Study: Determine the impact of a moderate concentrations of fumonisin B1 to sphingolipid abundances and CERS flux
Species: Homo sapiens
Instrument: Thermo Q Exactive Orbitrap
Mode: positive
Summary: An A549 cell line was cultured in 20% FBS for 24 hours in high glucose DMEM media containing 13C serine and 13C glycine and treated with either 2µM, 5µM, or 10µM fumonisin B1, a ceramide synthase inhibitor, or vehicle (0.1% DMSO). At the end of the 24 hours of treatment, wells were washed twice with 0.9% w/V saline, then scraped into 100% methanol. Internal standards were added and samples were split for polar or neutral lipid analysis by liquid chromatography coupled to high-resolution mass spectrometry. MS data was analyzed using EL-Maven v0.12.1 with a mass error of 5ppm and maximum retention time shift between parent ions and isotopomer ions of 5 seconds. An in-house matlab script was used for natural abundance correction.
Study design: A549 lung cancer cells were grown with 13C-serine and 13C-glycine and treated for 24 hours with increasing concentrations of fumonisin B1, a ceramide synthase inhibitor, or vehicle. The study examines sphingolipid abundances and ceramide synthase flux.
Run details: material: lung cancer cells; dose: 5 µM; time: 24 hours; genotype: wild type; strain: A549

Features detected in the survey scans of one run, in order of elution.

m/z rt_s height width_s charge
1440.894 688 1.1e6 6 1
836.538 688 5.2e5 6 -
776.559 688 5.0e5 5 -
891.596 689 1.2e6 5 -
1109.318 689 8.8e5 2 2
623.386 689 5.8e5 5 -
737.568 689 5.4e5 6 -
1486.081 689 1.7e6 6 1
1424.061 689 1.5e6 6 1
752.522 689 1.4e6 7 1
811.288 689 1.3e6 11 1
886.581 689 8.1e5 5 -
830.521 689 3.7e5 3 -
712.489 690 5.0e5 7 -
1488.892 690 1.1e6 4 1
1237.814 690 9.0e5 3 1
831.586 691 1.0e6 6 -
772.301 691 9.1e5 5 -
753.563 691 6.0e5 10 -
628.538 691 5.8e5 8 -
762.599 691 3.2e5 3 -
816.575 691 1.2e6 8 -
702.543 691 9.0e5 14 -
522.597 691 6.7e5 8 -
844.526 691 6.0e5 4 -
855.572 691 3.6e5 4 -
1551.130 692 1.3e6 7 1
768.267 692 1.0e6 4 -
806.343 692 6.1e5 5 -
1549.122 692 5.2e5 3 -
841.568 692 7.3e5 4 -
1560.099 692 5.3e5 4 -
1263.831 693 1.5e6 5 1
1613.136 693 9.1e5 3 -
843.308 693 7.5e5 8 -
704.559 693 1.6e6 9 1
1448.069 693 1.6e6 5 1
663.417 694 1.7e6 5 1
786.503 694 9.8e5 5 -
1471.911 694 8.5e5 3 -
1451.080 694 7.1e5 5 -
1576.132 694 1.1e6 4 1
817.576 694 5.6e5 13 -
738.505 695 1.4e6 8 -
820.525 696 1.7e6 5 1
1546.084 696 1.4e6 4 1
586.438 696 1.3e6 4 1
466.535 696 7.6e5 6 -
1563.119 696 6.8e5 6 -
1472.108 696 6.2e5 3 -
728.560 696 6.1e5 9 -
1341.592 696 6.0e5 3 -
698.265 696 5.7e5 4 -
1509.086 696 4.3e5 6 1
1319.609 696 1.4e6 3 1
1454.059 696 1.0e6 5 1
731.425 696 8.4e5 7 1
757.332 696 8.0e5 7 -
1438.028 696 7.0e5 4 1
619.566 696 6.5e5 7 -
726.525 696 6.2e5 5 -
712.522 696 5.4e5 6 -
1172.339 696 5.0e5 4 -
1444.018 696 4.8e5 4 -
775.313 696 3.7e5 5 -
744.494 697 1.7e6 5 1
1520.146 697 9.3e5 6 -
773.354 697 6.5e5 5 -
1449.111 697 6.2e5 3 -
735.656 697 3.5e5 4 -
816.556 697 3.3e5 5 -
1472.068 697 1.1e6 3 1
805.324 697 1.0e6 4 -
752.560 697 9.0e5 6 -
1562.114 697 7.6e5 8 -
762.504 698 1.8e6 5 1
1614.147 698 1.8e6 6 1
1462.028 698 1.5e6 4 1
1450.121 698 1.2e6 5 1
859.331 698 1.0e6 8 -
1457.040 698 8.9e5 4 1
1554.092 698 7.1e5 3 -
1525.142 698 7.1e5 4 -
1456.036 698 5.8e5 5 -
509.504 698 5.8e5 4 -
1473.112 698 5.6e5 5 1
788.296 698 1.8e6 4 1
1482.042 698 1.1e6 3 1
810.278 698 6.4e5 3 -
1520.067 698 5.3e5 5 -
648.497 698 4.5e5 4 -
517.447 698 3.2e5 3 -
788.556 699 7.2e5 6 -
739.509 699 7.1e5 6 -
1480.035 699 6.9e5 5 1
743.608 699 3.1e5 5 -
714.542 699 1.2e6 8 1
1468.076 699 1.0e6 4 1
1572.099 699 8.4e5 4 1
1578.145 700 1.3e6 6 1
754.574 700 1.3e6 4 1
1074.307 700 1.2e6 5 -
1640.162 700 1.1e6 5 1
1072.308 700 9.4e5 5 1
1462.084 700 6.3e5 5 1
1548.098 700 1.8e6 5 1
1510.167 700 1.7e6 4 1
730.574 700 1.1e6 7 -
1486.085 700 7.5e5 4 1
1534.167 700 6.1e5 6 -
1483.147 700 3.8e5 3 -
1586.119 700 3.2e5 3 -
934.638 701 1.8e6 5 1
821.588 701 1.5e6 18 -
649.519 701 1.5e6 6 -
846.541 701 1.3e6 6 -
650.522 701 1.1e6 4 -
1530.088 701 7.8e5 7 1
1537.102 701 6.8e5 4 -
917.612 701 6.7e5 5 1
1664.168 701 4.7e5 3 -
812.521 701 8.1e5 4 1
1075.308 701 5.7e5 4 -
1495.094 701 4.9e5 8 -
907.612 701 4.3e5 3 -
870.602 701 3.0e5 4 -
1509.163 702 1.4e6 4 -
1642.171 702 7.7e5 5 -
1598.115 702 6.7e5 5 1
718.563 702 6.7e5 2 -
1484.151 702 3.9e5 4 -
1507.056 702 3.2e5 5 -
1497.164 702 1.9e6 4 1
563.503 702 9.7e5 7 -
731.578 702 5.4e5 7 -
1488.045 702 3.6e5 4 -
1535.178 703 1.6e6 4 1
1556.064 703 7.4e5 4 1
1455.117 703 7.3e5 5 1
705.580 703 7.3e5 10 -
1517.073 703 5.4e5 3 -
814.572 703 4.8e5 2 -
843.594 703 4.4e5 4 -
645.581 703 2.9e5 3 -
1476.089 703 1.2e6 4 -
930.606 703 5.4e5 4 1
842.591 703 5.1e5 7 -
716.634 703 5.1e5 13 -
1514.060 703 4.9e5 5 -
698.512 704 1.7e6 6 1
719.605 704 9.3e5 4 1
839.631 704 6.5e5 6 -
922.786 704 6.4e5 26 1
1490.055 704 3.9e5 5 -
1555.057 704 3.4e5 3 -
1508.065 704 1.4e6 4 1
778.574 704 1.2e6 5 1
1527.113 704 1.2e6 10 -
721.612 704 1.1e6 4 -
858.279 704 1.1e6 12 -
788.597 704 7.7e5 10 -
1440.043 704 5.0e5 4 -
1462.119 704 4.6e5 5 1
872.770 704 4.3e5 9 -
1600.129 704 4.1e5 4 -
908.616 705 8.1e5 6 -
1441.047 705 7.1e5 3 1
1643.182 705 7.0e5 6 -
902.817 705 6.2e5 15 1
1489.100 705 6.1e5 9 -
717.638 705 3.4e5 5 -
948.801 705 3.1e5 7 -
842.304 705 9.3e5 5 -
822.541 705 9.2e5 7 1
533.493 705 7.9e5 7 1
739.544 705 7.0e5 5 -
818.567 705 6.6e5 6 -
1464.137 705 5.2e5 5 1
744.581 705 4.2e5 7 -
780.590 706 1.8e6 5 1
668.619 706 6.3e5 5 -
859.283 706 4.4e5 9 -
696.494 706 4.2e5 5 -
489.415 706 4.2e5 13 -
953.836 706 3.3e5 4 -
846.602 707 1.5e6 9 1
1580.164 707 1.4e6 7 1
940.682 707 9.0e5 6 1
1539.119 707 7.8e5 6 -
854.245 707 6.3e5 4 -
710.305 707 5.3e5 3 -
816.495 707 4.6e5 3 -
1560.098 707 3.7e5 6 -
753.588 707 1.5e6 3 1
738.541 707 1.2e6 6 -
1506.903 707 7.2e5 6 1
1606.178 707 6.4e5 8 1
1477.141 707 5.0e5 6 -
1604.159 707 3.9e5 2 -
1583.174 707 3.9e5 4 -
